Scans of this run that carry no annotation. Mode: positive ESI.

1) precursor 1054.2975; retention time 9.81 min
mass/charge  relative abundance
147.065  1.2
207.032  2.0
221.084  7.7
266.999  1.3
281.051  12.0
295.103  3.8
341.018  5.1
355.070  24.2
369.122  2.7
415.037  3.8
429.089  16.8
489.055  1.0
503.108  15.7
577.126  5.2
799.182  1.0
1037.274  7.4
1050.931  1.9
1054.296  100.0

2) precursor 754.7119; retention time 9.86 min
mass/charge  relative abundance
183.174  1.4
211.208  1.4
326.300  1.4
453.392  5.6
467.409  28.0
481.424  100.0
495.440  85.4
509.454  85.7
523.470  14.8
537.486  76.5
551.505  8.8
565.517  17.9

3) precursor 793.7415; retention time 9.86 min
mass/charge  relative abundance
492.411  7.7
493.424  27.4
494.428  42.5
495.440  70.2
496.443  100.0
519.440  56.8
520.443  94.8
521.455  15.1
522.459  28.2
547.471  27.1
548.474  60.5
549.486  8.1
550.489  16.4
575.502  40.8
576.505  98.7
578.521  16.1
604.537  22.1
776.684  9.4

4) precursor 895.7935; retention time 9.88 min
mass/charge  relative abundance
261.221  6.4
337.273  6.7
548.476  4.1
573.487  7.5
574.492  14.4
595.473  12.9
596.476  25.5
597.488  55.6
598.491  94.7
599.504  49.8
600.506  89.0
601.518  9.7
602.522  17.9
624.507  6.9
650.516  4.5
860.722  12.9
878.731  100.0
892.901  5.6

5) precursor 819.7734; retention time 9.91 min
mass/charge  relative abundance
519.441  43.0
520.444  66.5
521.456  69.1
522.459  100.0
523.471  14.1
524.475  24.8
545.456  33.4
546.460  61.5
547.472  29.0
548.475  55.0
573.488  28.0
574.491  61.5
575.503  19.3
576.506  44.2
601.518  30.7
602.522  78.4
784.689  10.0
802.700  40.1

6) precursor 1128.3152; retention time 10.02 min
mass/charge  relative abundance
147.065  1.1
207.032  2.0
221.084  7.5
281.051  9.8
295.104  4.6
341.019  5.6
355.070  21.5
369.123  3.3
415.037  3.1
429.089  24.7
489.055  1.2
503.108  11.1
577.124  4.0
651.145  2.1
1095.250  1.7
1111.289  10.1
1124.707  1.8
1128.314  100.0

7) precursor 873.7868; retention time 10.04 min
mass/charge  relative abundance
262.224  4.7
263.235  4.2
572.476  4.7
573.481  17.1
574.489  38.8
575.496  66.3
576.503  84.1
577.509  66.8
578.515  53.1
579.526  4.4
597.489  4.4
598.490  26.0
599.495  56.5
600.501  55.0
601.511  18.9
602.512  19.0
838.730  13.6
856.739  100.0

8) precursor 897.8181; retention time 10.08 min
mass/charge  relative abundance
261.222  7.0
337.274  5.1
574.491  5.9
575.502  6.1
576.506  12.6
597.487  37.8
598.490  61.2
599.502  59.1
600.505  81.9
601.518  43.6
602.521  66.0
604.534  5.8
623.502  5.0
624.507  11.2
626.521  7.1
862.736  15.1
880.745  100.0
894.907  5.7

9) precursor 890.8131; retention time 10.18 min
mass/charge  relative abundance
88.112  4.9
264.269  1.8
313.273  0.6
575.499  2.8
577.518  11.6
579.531  25.1
586.592  3.5
589.468  0.7
591.494  0.5
603.529  3.2
605.553  0.7
617.518  1.5
872.815  1.8
873.750  7.2
887.974  0.6
890.805  100.0

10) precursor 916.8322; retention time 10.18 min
mass/charge  relative abundance
59.063  0.6
88.113  17.3
264.266  1.4
575.502  0.6
601.516  2.5
603.534  11.6
605.545  20.6
612.607  1.8
615.499  0.9
617.502  0.8
856.744  0.7
881.763  0.6
898.861  0.9
899.767  5.1
913.895  0.8
916.824  100.0

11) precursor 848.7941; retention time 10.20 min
mass/charge  relative abundance
547.472  11.5
548.475  32.4
549.483  49.8
550.491  58.8
551.496  69.6
552.507  29.8
553.510  30.3
573.488  21.5
574.492  73.8
575.496  100.0
576.507  42.7
577.510  51.1
578.517  7.6
579.524  8.7
602.523  24.3
603.525  34.0
813.721  9.9
831.734  35.6

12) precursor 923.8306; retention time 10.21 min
mass/charge  relative abundance
287.237  8.4
339.289  10.7
575.503  24.8
576.508  39.0
578.523  7.9
600.505  7.3
601.519  57.3
602.523  100.0
603.535  22.3
604.537  41.3
623.504  23.0
624.508  48.3
625.521  22.0
626.523  44.4
649.517  10.0
650.523  23.9
888.750  7.5
906.764  73.4

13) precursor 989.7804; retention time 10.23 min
mass/charge  relative abundance
59.064  3.6
281.053  12.3
341.018  10.9
342.011  4.1
355.069  31.8
356.071  12.2
371.103  30.2
372.102  6.6
429.084  15.0
430.088  7.8
445.120  15.9
446.121  7.3
578.532  3.3
877.750  3.5
904.747  100.0
927.768  8.0
953.692  5.0
954.846  4.6

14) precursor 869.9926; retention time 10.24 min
mass/charge  relative abundance
184.070  26.8
551.513  74.2
552.501  27.9
553.520  43.4
572.595  25.2
573.476  25.2
575.500  41.1
587.489  35.1
588.583  32.0
597.477  35.4
597.508  38.6
599.493  82.5
599.536  38.7
602.525  25.9
603.539  51.8
782.547  36.9
782.570  100.0
853.715  46.2

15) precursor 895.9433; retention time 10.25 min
mass/charge  relative abundance
263.257  12.4
313.273  16.8
549.491  16.5
551.500  100.0
575.510  31.7
577.516  28.7
579.533  15.7
597.481  21.7
598.492  15.1
599.515  16.0
623.489  26.9
623.512  26.7
624.517  11.7
877.728  68.7
878.736  38.1
878.819  16.2
879.775  19.0
892.901  12.5

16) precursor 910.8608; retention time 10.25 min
mass/charge  relative abundance
262.252  8.8
264.268  5.8
287.235  6.9
563.503  13.7
577.517  18.9
589.519  89.5
591.533  11.1
601.517  7.1
611.500  26.2
612.607  18.0
613.520  17.5
623.501  19.0
625.516  17.2
630.621  5.3
637.513  18.2
651.533  6.6
892.848  100.0
893.758  42.6

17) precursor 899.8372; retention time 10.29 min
mass/charge  relative abundance
339.289  7.6
575.503  17.8
576.506  29.2
577.518  20.0
578.521  32.9
597.487  10.2
598.491  20.2
599.502  57.9
600.505  84.9
601.517  60.9
602.520  89.0
603.534  33.1
604.536  55.9
625.519  18.9
626.522  41.1
864.752  17.4
882.761  100.0
896.921  7.1

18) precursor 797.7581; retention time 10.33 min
mass/charge  relative abundance
239.237  1.3
495.440  12.9
496.443  20.8
523.472  52.7
524.475  100.0
551.503  22.1
552.506  51.3
579.531  6.5
580.537  16.4
608.572  1.0

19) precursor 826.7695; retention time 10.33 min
mass/charge  relative abundance
523.470  3.1
524.475  5.8
525.475  9.8
526.481  12.3
527.488  6.1
549.487  2.6
550.495  5.9
551.495  13.5
552.496  22.2
553.502  14.3
554.517  4.0
555.511  2.8
577.525  1.9
578.513  1.6
579.533  5.6
580.526  10.4
581.532  6.4
826.765  100.0

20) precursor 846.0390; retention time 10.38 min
mass/charge  relative abundance
184.075  33.3
265.273  6.0
545.444  11.5
546.564  45.9
547.478  46.0
548.574  23.0
549.498  53.9
573.476  100.0
574.520  5.9
575.504  11.8
575.534  11.8
743.589  13.4
758.560  79.2
758.587  33.8
759.564  20.3
828.739  7.1
828.765  14.1
828.799  28.3

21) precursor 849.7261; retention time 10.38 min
mass/charge  relative abundance
239.237  2.7
263.237  3.3
313.273  3.5
547.473  3.6
548.475  5.9
549.487  34.7
550.490  52.6
551.502  49.0
552.505  67.3
575.501  71.0
576.505  100.0
577.517  20.8
578.521  39.4
603.535  8.8
604.538  21.2
814.730  2.1
832.748  8.1
847.062  3.5

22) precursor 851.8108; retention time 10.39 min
mass/charge  relative abundance
548.475  1.7
549.480  6.6
550.485  20.4
551.493  38.3
552.500  53.5
553.507  48.1
554.508  40.2
575.501  11.5
576.504  52.5
577.509  100.0
578.512  90.6
579.521  20.3
580.525  18.1
604.538  3.3
605.537  8.6
606.544  7.7
834.749  5.4
849.065  2.6

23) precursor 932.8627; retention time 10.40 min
mass/charge  relative abundance
74.099  2.3
75.101  0.8
88.113  2.5
102.128  16.4
575.518  0.8
577.515  1.5
603.536  3.3
603.563  0.9
605.557  0.7
650.618  0.8
651.535  1.4
914.863  1.8
914.884  0.7
915.875  1.1
924.819  1.1
929.805  1.6
929.926  0.7
932.853  100.0

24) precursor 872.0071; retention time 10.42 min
mass/charge  relative abundance
551.508  18.2
573.488  32.2
574.493  39.2
574.512  18.6
574.601  15.2
575.504  100.0
576.506  30.7
577.511  15.1
598.487  29.8
599.485  19.0
599.511  23.7
600.514  16.4
600.626  17.6
614.622  14.1
615.640  16.6
784.575  45.2
854.823  19.5
855.746  23.0

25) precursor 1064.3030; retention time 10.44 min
mass/charge  relative abundance
267.002  2.9
281.051  8.5
282.052  3.3
297.081  4.2
341.018  13.8
342.011  2.6
355.069  28.8
356.065  7.0
357.068  8.0
371.099  28.7
372.109  8.1
373.092  2.4
429.089  13.9
430.090  4.2
445.114  12.8
447.129  2.2
906.736  8.3
1064.295  100.0

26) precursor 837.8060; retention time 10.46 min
mass/charge  relative abundance
535.471  2.6
536.478  4.7
537.487  40.9
538.491  69.5
549.485  9.6
550.491  17.6
551.503  12.0
552.506  23.4
563.503  50.3
564.507  100.0
565.518  4.9
566.522  10.0
577.518  27.6
578.523  62.2
591.533  4.6
592.535  13.4
820.748  3.8
835.098  2.3

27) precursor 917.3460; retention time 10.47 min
mass/charge  relative abundance
611.879  6.0
612.885  66.4
613.892  39.1
614.895  3.7
917.345  100.0

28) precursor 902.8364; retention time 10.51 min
mass/charge  relative abundance
577.517  9.5
578.522  22.1
579.526  21.8
599.502  3.8
600.505  15.5
601.515  32.6
602.522  55.8
603.529  100.0
604.537  39.8
605.541  45.9
606.552  6.9
607.556  8.8
628.536  13.0
629.542  18.3
867.767  6.9
884.871  4.1
885.781  40.4
899.932  3.8

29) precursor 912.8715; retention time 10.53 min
mass/charge  relative abundance
264.269  21.3
287.237  5.6
565.519  17.7
589.515  5.5
591.535  49.2
593.553  5.3
599.504  10.6
611.500  4.8
613.520  17.5
614.624  22.6
615.536  16.0
625.518  13.7
630.618  20.4
632.632  100.0
639.536  8.2
830.733  4.2
894.863  91.6
895.775  24.1

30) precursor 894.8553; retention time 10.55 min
mass/charge  relative abundance
88.113  10.7
264.264  1.3
551.509  1.6
552.492  1.0
552.514  1.4
577.510  2.1
577.545  0.6
578.525  4.6
603.521  1.4
614.609  0.8
614.645  0.7
623.484  1.0
829.660  1.2
834.744  1.0
859.708  0.7
859.739  0.8
877.734  1.1
894.842  100.0

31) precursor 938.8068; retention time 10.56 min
mass/charge  relative abundance
287.233  1.4
591.535  15.6
593.561  3.5
614.616  1.7
617.552  3.6
625.512  2.2
634.646  2.7
637.521  3.2
639.534  3.4
641.550  2.8
651.536  4.8
856.746  12.0
920.858  1.6
920.884  6.4
921.775  2.3
921.804  3.3
921.844  2.0
938.815  100.0

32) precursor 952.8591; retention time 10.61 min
mass/charge  relative abundance
287.237  7.1
313.252  11.3
339.288  7.6
341.301  8.2
577.517  23.9
579.529  10.0
603.532  26.6
605.547  68.3
625.518  17.7
627.533  11.4
629.552  10.0
631.565  81.1
651.532  78.4
653.549  97.0
655.565  15.9
678.571  7.7
679.566  30.0
935.805  100.0

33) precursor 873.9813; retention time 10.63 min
mass/charge  relative abundance
369.345  9.1
573.486  14.6
574.490  27.7
574.589  16.5
575.507  62.0
576.506  100.0
577.524  22.8
578.541  9.9
591.533  13.3
599.502  28.8
600.504  75.5
601.502  8.7
601.525  21.7
602.526  15.2
603.543  9.6
856.743  36.9
856.774  11.4
856.870  9.3

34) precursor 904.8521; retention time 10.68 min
mass/charge  relative abundance
265.252  1.8
575.500  8.2
576.506  1.7
577.513  3.2
578.520  2.6
579.529  3.3
601.517  10.4
602.522  34.1
603.530  62.5
604.538  87.7
605.541  100.0
606.553  30.0
607.558  37.9
630.551  5.7
631.562  11.4
869.788  2.9
887.795  19.1
901.939  1.8

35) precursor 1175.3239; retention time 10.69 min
mass/charge  relative abundance
267.001  3.7
281.049  9.8
341.014  7.8
355.071  19.6
356.069  5.5
371.084  6.2
371.106  19.9
372.103  5.4
429.094  12.8
430.086  3.0
431.082  4.1
445.117  18.1
446.116  4.8
447.128  2.8
605.551  3.3
629.543  3.9
631.561  3.5
1175.331  100.0

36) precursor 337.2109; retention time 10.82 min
mass/charge  relative abundance
59.063  100.0
320.277  4.9
337.211  38.0

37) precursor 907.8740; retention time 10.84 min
mass/charge  relative abundance
59.062  4.0
577.517  27.1
578.522  48.0
579.528  4.3
580.529  3.4
603.533  8.0
604.537  36.3
605.542  76.3
606.548  91.8
607.558  98.4
608.562  100.0
609.571  13.3
610.574  11.3
632.570  2.8
633.577  21.8
634.582  44.8
890.814  7.6
904.945  4.1

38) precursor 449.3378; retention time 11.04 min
mass/charge  relative abundance
59.064  36.6
449.336  100.0

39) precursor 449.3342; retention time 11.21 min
mass/charge  relative abundance
59.063  34.6
69.073  1.5
171.149  0.8
350.354  2.3
433.088  5.2
449.340  100.0

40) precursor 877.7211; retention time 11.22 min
mass/charge  relative abundance
575.500  3.6
576.501  6.5
577.518  53.0
578.521  100.0
579.528  4.0
580.533  5.6
603.535  27.5
604.535  66.6
860.769  4.2
875.005  1.9

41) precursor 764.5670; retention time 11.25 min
mass/charge  relative abundance
102.128  6.4
184.080  2.1
185.075  0.8
467.367  1.3
467.391  0.9
491.359  1.6
491.406  1.6
519.451  1.0
547.471  2.0
575.495  2.4
575.527  2.4
579.535  18.5
623.506  2.9
663.436  1.1
663.456  1.1
729.771  0.8
747.564  1.2
764.568  100.0

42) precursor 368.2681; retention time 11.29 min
mass/charge  relative abundance
88.113  100.0
89.115  51.1
89.909  1.1
90.090  1.9
90.121  7.7
101.063  1.3
102.128  2.7
149.022  1.6
159.115  2.0
199.962  2.2
266.979  1.1
280.164  1.5
323.312  4.8
351.243  1.3
368.268  48.1

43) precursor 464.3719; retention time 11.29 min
mass/charge  relative abundance
74.097  53.5
88.114  8.0
125.060  4.0
207.023  3.1
431.105  3.0
447.125  10.7
447.354  6.1
464.376  100.0

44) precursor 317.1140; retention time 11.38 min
mass/charge  relative abundance
88.114  3.9
102.128  0.9
128.953  1.5
256.970  1.4
257.281  2.1
264.242  2.1
281.218  0.7
282.236  2.2
282.252  4.8
300.261  2.2
317.115  100.0

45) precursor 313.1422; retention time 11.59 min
mass/charge  relative abundance
57.071  1.8
65.041  3.7
91.055  64.3
105.025  4.6
121.025  2.8
149.023  100.0
205.084  25.2
210.929  2.0
222.127  1.7
226.989  2.1
239.068  2.7
263.235  4.5
269.035  4.6
281.241  1.8
295.181  2.4
296.188  4.2
296.220  2.4
313.144  54.9

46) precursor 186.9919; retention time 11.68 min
mass/charge  relative abundance
57.037  6.3
59.056  6.4
67.058  5.1
83.087  11.4
88.021  6.9
88.110  9.8
95.086  11.7
104.992  100.0
123.082  6.9
123.113  2.3
127.953  13.0
145.092  10.1
145.962  10.1
169.084  13.6
169.094  5.4
169.967  51.0
186.996  55.7

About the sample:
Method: QTOF positive mode
Run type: standard
Material: pooled human plasma standard
Study: Metabolomics Workbench ST000722 - GNPS - Metabolomics of Diapause in Aedes albopictus
